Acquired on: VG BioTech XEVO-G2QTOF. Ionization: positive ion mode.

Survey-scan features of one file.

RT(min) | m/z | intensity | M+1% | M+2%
10.68 | 85.077 | 1.4e2 | - | -
10.69 | 284.265 | 1.2e2 | - | -
10.69 | 167.993 | 1.2e2 | - | -
10.69 | 109.022 | 1.2e2 | - | -
10.69 | 149.927 | 1.0e2 | - | -
10.70 | 132.530 | 1.3e2 | - | -
10.70 | 158.959 | 1.1e2 | - | -
10.70 | 110.521 | 2.0e2 | - | -
10.71 | 91.504 | 2.8e2 | - | -
10.71 | 284.913 | 3.0e2 | - | -
10.71 | 188.956 | 1.6e2 | - | -
10.71 | 186.954 | 1.5e2 | - | -
10.71 | 160.981 | 1.6e2 | - | -
10.72 | 148.062 | 1.4e2 | - | -
10.72 | 241.882 | 1.3e2 | - | -
10.72 | 147.932 | 1.8e2 | - | -
10.73 | 160.986 | 1.3e2 | - | -
10.73 | 171.143 | 1.3e2 | - | -
10.73 | 142.119 | 1.1e2 | - | -
10.73 | 165.981 | 1.7e2 | - | -
10.73 | 190.961 | 1.6e2 | - | -
10.73 | 102.032 | 1.1e2 | - | -
10.73 | 284.906 | 1.5e2 | - | -
10.74 | 267.270 | 2.9e2 | - | -
10.74 | 156.991 | 2.3e2 | - | -
10.74 | 131.534 | 3.1e2 | - | -
10.74 | 113.018 | 2.6e2 | - | -
10.75 | 186.982 | 3.2e2 | - | -
10.75 | 113.518 | 1.7e2 | - | -
10.75 | 167.997 | 1.5e2 | - | -
10.75 | 256.917 | 1.4e2 | - | -
10.75 | 188.960 | 1.3e2 | - | -
10.75 | 158.958 | 1.4e2 | - | -
10.75 | 354.409 | 1.1e2 | - | -
10.76 | 101.073 | 1.0e2 | - | -
10.76 | 171.148 | 1.3e2 | - | -
10.76 | 114.016 | 1.0e2 | - | -
10.77 | 148.059 | 1.2e2 | - | -
10.77 | 283.908 | 1.0e2 | - | -
10.77 | 139.986 | 3.1e2 | - | -
10.77 | 182.961 | 1.2e2 | - | -
10.77 | 284.916 | 1.8e2 | - | -
10.77 | 158.962 | 1.7e2 | - | -
10.77 | 140.995 | 1.6e2 | - | -
10.78 | 91.505 | 2.0e2 | - | -
10.78 | 195.997 | 1.2e2 | - | -
10.78 | 128.107 | 1.3e2 | - | -
10.78 | 149.926 | 1.1e2 | - | -
10.79 | 182.967 | 1.4e2 | - | -
10.79 | 142.118 | 1.5e2 | - | -
10.79 | 147.930 | 1.2e2 | - | -
10.79 | 156.988 | 1.1e2 | - | -
10.80 | 128.104 | 1.1e2 | - | -
10.83 | 172.952 | 1.5e2 | - | -
10.84 | 223.991 | 1.9e2 | - | -
10.84 | 225.164 | 1.1e2 | - | -
10.85 | 321.222 | 1.2e2 | - | -
10.86 | 163.040 | 1.6e2 | - | -
10.86 | 363.314 | 1.5e2 | - | -
10.86 | 169.975 | 1.3e2 | - | -
10.86 | 101.074 | 1.2e2 | - | -
10.86 | 171.145 | 2.4e2 | - | -
10.86 | 172.957 | 2.1e2 | - | -
10.86 | 254.917 | 1.4e2 | - | -
10.87 | 482.406 | 3.4e2 | - | -
10.87 | 509.403 | 1.3e2 | - | -
10.87 | 186.960 | 1.3e2 | - | -
10.87 | 99.082 | 1.3e2 | - | -
10.87 | 445.121 | 1.2e2 | - | -
10.87 | 319.279 | 1.2e2 | - | -
10.87 | 415.272 | 1.1e2 | - | -
10.88 | 182.961 | 2.8e2 | - | -
10.88 | 89.009 | 2.5e2 | - | -
10.88 | 465.377 | 2.4e2 | - | -
10.88 | 374.169 | 2.2e2 | - | -
10.88 | 335.202 | 2.2e2 | - | -
10.88 | 163.990 | 1.4e2 | - | -
10.88 | 227.196 | 1.4e2 | - | -
10.88 | 658.508 | 1.2e2 | - | -
10.88 | 710.445 | 1.1e2 | - | -
10.89 | 547.361 | 3.0e2 | - | -
10.89 | 614.479 | 2.7e2 | - | -
10.89 | 731.363 | 2.5e2 | 44 | -
10.89 | 123.116 | 1.5e2 | - | -
10.89 | 702.533 | 1.5e2 | - | -
10.89 | 527.436 | 1.4e2 | - | -
10.89 | 131.534 | 1.1e2 | - | -
10.90 | 421.353 | 3.5e2 | - | -
10.90 | 170.096 | 2.3e2 | - | -
10.90 | 282.250 | 2.2e2 | - | -
10.90 | 299.263 | 2.0e2 | - | -
10.90 | 746.566 | 1.1e2 | - | -
10.91 | 591.389 | 2.6e2 | - | -
10.91 | 163.037 | 1.8e2 | - | -
10.91 | 503.338 | 1.6e2 | - | -
10.91 | 466.410 | 1.4e2 | - | -
10.91 | 199.207 | 1.3e2 | - | -
10.91 | 111.118 | 1.2e2 | - | -
10.92 | 284.262 | 3.4e2 | - | -
10.92 | 503.331 | 2.9e2 | - | -
10.92 | 202.123 | 2.4e2 | - | -
10.92 | 394.348 | 2.3e2 | - | -
10.92 | 182.965 | 1.9e2 | - | -
10.92 | 371.265 | 1.6e2 | - | -
10.92 | 659.503 | 1.1e2 | - | -
10.93 | 181.990 | 3.1e2 | - | -
10.93 | 113.964 | 2.8e2 | - | -
10.93 | 616.399 | 2.0e2 | - | -
10.93 | 265.249 | 2.0e2 | - | -
10.93 | 227.202 | 1.7e2 | - | -
10.93 | 68.992 | 1.7e2 | - | -
10.93 | 204.140 | 1.5e2 | - | -
10.93 | 158.155 | 1.2e2 | - | -
10.97 | 88.508 | 2.7e2 | - | -
10.97 | 211.129 | 2.5e2 | - | -
10.97 | 181.124 | 2.4e2 | - | -
10.97 | 91.505 | 2.0e2 | - | -
10.97 | 265.255 | 2.0e2 | - | -
10.97 | 179.070 | 1.8e2 | - | -
10.97 | 100.075 | 1.8e2 | - | -
10.97 | 616.420 | 1.8e2 | - | -
10.97 | 599.413 | 1.7e2 | - | -
10.97 | 571.458 | 1.6e2 | - | -
10.97 | 617.411 | 1.5e2 | - | -
10.97 | 158.964 | 1.4e2 | - | -
10.97 | 378.331 | 1.3e2 | - | -
10.97 | 311.294 | 1.3e2 | - | -
10.97 | 178.008 | 1.1e2 | - | -
10.98 | 371.248 | 2.3e2 | - | -
10.98 | 235.132 | 1.8e2 | - | -
10.98 | 113.960 | 1.6e2 | - | -
10.98 | 316.201 | 1.5e2 | - | -
11.00 | 136.021 | 2.5e2 | - | -
11.00 | 526.429 | 2.0e2 | - | -
11.00 | 187.126 | 1.9e2 | - | -
11.00 | 195.122 | 1.8e2 | - | -
11.00 | 281.910 | 1.6e2 | - | -
11.00 | 381.245 | 1.6e2 | - | -
11.00 | 163.988 | 1.1e2 | - | -
11.01 | 279.095 | 1.8e2 | - | -
11.01 | 88.511 | 1.4e2 | - | -
11.01 | 289.176 | 1.3e2 | - | -
11.01 | 547.369 | 1.2e2 | - | -
11.01 | 591.400 | 1.1e2 | - | -
11.03 | 90.007 | 2.8e2 | - | -
11.03 | 207.158 | 2.3e2 | - | -
11.03 | 350.178 | 1.8e2 | - | -
11.03 | 309.228 | 1.8e2 | - | -
11.03 | 293.209 | 1.3e2 | - | -
11.03 | 421.343 | 1.3e2 | - | -
11.04 | 339.354 | 3.3e2 | - | -
11.04 | 181.986 | 3.2e2 | - | -
11.04 | 611.327 | 2.5e2 | - | -
11.04 | 142.959 | 2.2e2 | - | -
11.04 | 153.136 | 2.2e2 | - | -
11.04 | 437.188 | 2.2e2 | - | -
11.04 | 131.531 | 1.2e2 | - | -
11.06 | 315.257 | 2.6e2 | - | -
11.06 | 142.096 | 2.4e2 | - | -
11.06 | 153.128 | 2.0e2 | - | -
11.06 | 186.980 | 1.7e2 | - | -
11.06 | 284.909 | 1.3e2 | - | -
11.07 | 200.997 | 2.7e2 | - | -
11.07 | 163.994 | 1.8e2 | - | -
11.07 | 191.959 | 1.5e2 | - | -
11.07 | 90.508 | 1.5e2 | - | -
11.07 | 283.915 | 1.5e2 | - | -
11.07 | 614.498 | 1.1e2 | - | -
11.11 | 391.282 | 1.9e2 | - | -
11.11 | 377.227 | 1.7e2 | - | -
11.11 | 198.152 | 1.5e2 | - | -
11.11 | 102.072 | 1.4e2 | - | -
11.11 | 590.398 | 1.4e2 | - | -
11.13 | 200.168 | 2.3e2 | - | -
11.13 | 268.081 | 1.9e2 | - | -
11.13 | 139.988 | 1.9e2 | - | -
11.13 | 295.225 | 1.9e2 | - | -
11.13 | 354.415 | 1.8e2 | - | -
11.13 | 245.110 | 1.6e2 | - | -
11.14 | 172.956 | 2.4e2 | - | -
11.14 | 354.404 | 1.6e2 | - | -
11.14 | 367.184 | 1.6e2 | - | -
11.14 | 235.171 | 1.6e2 | - | -
11.14 | 140.993 | 1.6e2 | - | -
11.14 | 349.174 | 1.5e2 | - | -
11.15 | 235.182 | 3.2e2 | - | -
11.17 | 226.179 | 2.9e2 | - | -
11.17 | 256.265 | 1.1e2 | - | -
11.20 | 421.253 | 2.6e2 | - | -
11.20 | 170.095 | 2.6e2 | - | -
11.20 | 287.891 | 2.2e2 | - | -
11.20 | 186.980 | 2.0e2 | - | -
11.20 | 354.399 | 1.4e2 | - | -
11.20 | 235.134 | 1.3e2 | - | -
11.23 | 153.139 | 3.6e2 | - | -
11.25 | 207.161 | 3.4e2 | - | -
11.25 | 198.147 | 1.5e2 | - | -
11.25 | 599.413 | 1.3e2 | - | -
11.25 | 351.185 | 1.2e2 | - | -
11.25 | 212.128 | 1.2e2 | - | -
